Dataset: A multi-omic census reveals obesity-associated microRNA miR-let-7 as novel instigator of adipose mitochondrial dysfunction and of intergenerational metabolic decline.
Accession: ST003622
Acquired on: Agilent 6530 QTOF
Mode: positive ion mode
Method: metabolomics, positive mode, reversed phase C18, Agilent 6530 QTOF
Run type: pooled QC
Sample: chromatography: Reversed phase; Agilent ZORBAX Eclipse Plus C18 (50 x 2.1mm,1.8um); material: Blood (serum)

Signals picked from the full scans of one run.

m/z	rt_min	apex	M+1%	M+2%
307.098	6.28	1.2e3	-	-
91.004	6.28	8.2e2	-	-
528.228	6.28	4.9e2	-	-
470.330	6.32	1.2e3	-	-
571.253	6.32	9.3e2	-	-
593.237	6.32	9.3e2	-	-
109.076	6.32	7.1e2	-	-
132.099	6.36	1.5e3	-	-
406.207	6.36	1.5e3	-	-
290.268	6.36	5.8e2	-	-
137.133	6.40	1.6e3	-	-
411.242	6.40	1.2e3	-	-
455.294	6.40	8.6e2	-	-
570.421	6.44	1.3e3	-	-
659.460	6.44	1.2e3	-	-
355.248	6.44	1.2e3	-	-
221.150	6.44	1.1e3	-	-
490.291	6.44	9.3e2	-	-
369.223	6.47	1.4e3	-	-
255.193	6.47	1.1e3	-	-
748.431	6.47	8.4e2	-	-
434.328	6.47	8.2e2	-	-
102.083	6.47	7.9e2	-	-
362.332	6.51	1.6e3	-	-
528.369	6.51	1.5e3	-	-
616.462	6.51	1.2e3	-	-
429.258	6.51	9.5e2	-	-
274.275	6.55	1.5e3	-	-
172.101	6.55	1.2e3	-	-
336.221	6.55	7.8e2	-	-
222.172	6.55	7.1e2	-	-
496.336	6.59	1.6e3	-	-
173.080	6.59	1.4e3	-	-
413.273	6.59	1.4e3	-	-
147.111	6.59	1.0e3	-	-
313.228	6.59	8.9e2	-	-
115.084	6.59	6.3e2	-	-
360.222	6.59	4.9e2	-	-
806.468	6.63	1.6e3	-	-
413.263	6.63	1.0e3	-	-
471.180	6.63	1.0e3	-	-
253.212	6.67	1.4e3	-	-
464.369	6.67	8.9e2	-	-
451.266	6.67	7.3e2	-	-
216.925	6.67	7.3e2	-	-
179.132	6.67	7.3e2	-	-
195.126	6.71	1.5e3	-	-
412.258	6.71	6.8e2	-	-
274.269	6.75	1.2e3	-	-
369.251	6.75	1.0e3	-	-
679.466	6.79	1.1e3	-	-
150.115	6.79	9.9e2	-	-
760.587	6.79	9.0e2	-	-
361.223	6.79	8.8e2	-	-
113.062	6.79	8.8e2	-	-
810.569	6.79	8.7e2	-	-
61.046	6.79	5.4e2	-	-
411.251	6.83	1.6e3	-	-
271.158	6.83	1.5e3	-	-
367.229	6.83	1.3e3	-	-
194.144	6.83	1.1e3	-	-
353.341	6.83	1.0e3	-	-
471.275	6.83	9.1e2	-	-
104.218	6.83	8.5e2	-	-
716.128	6.83	8.0e2	-	-
92.933	6.83	6.7e2	-	-
410.248	6.83	6.7e2	-	-
405.293	6.87	1.4e3	-	-
758.558	6.87	8.1e2	-	-
101.153	6.87	6.7e2	-	-
409.228	6.91	1.5e3	-	-
644.462	6.91	1.2e3	-	-
279.229	6.91	1.2e3	-	-
444.298	6.91	1.0e3	-	-
637.302	6.91	7.8e2	-	-
758.572	6.91	6.9e2	-	-
748.431	6.91	6.7e2	-	-
327.200	6.95	1.4e3	-	-
487.180	6.95	1.3e3	-	-
376.235	6.95	1.2e3	-	-
734.568	6.95	1.1e3	55	-
731.597	6.95	9.9e2	-	-
924.019	6.95	7.7e2	-	-
162.907	6.99	1.5e3	-	-
238.182	6.99	1.4e3	-	-
509.284	6.99	9.7e2	-	-
731.607	6.99	9.6e2	-	-
251.184	6.99	8.7e2	-	-
1020.775	7.03	1.7e3	-	-
294.185	7.03	1.4e3	-	-
434.202	7.03	1.2e3	-	-
547.352	7.03	1.2e3	-	-
581.314	7.03	9.2e2	-	-
482.387	7.03	7.5e2	-	-
90.936	7.06	1.4e3	-	-
99.969	7.06	1.4e3	-	-
411.259	7.06	1.2e3	-	-
131.162	7.06	1.1e3	-	-
151.094	7.06	7.6e2	-	-
788.613	7.06	7.2e2	-	-
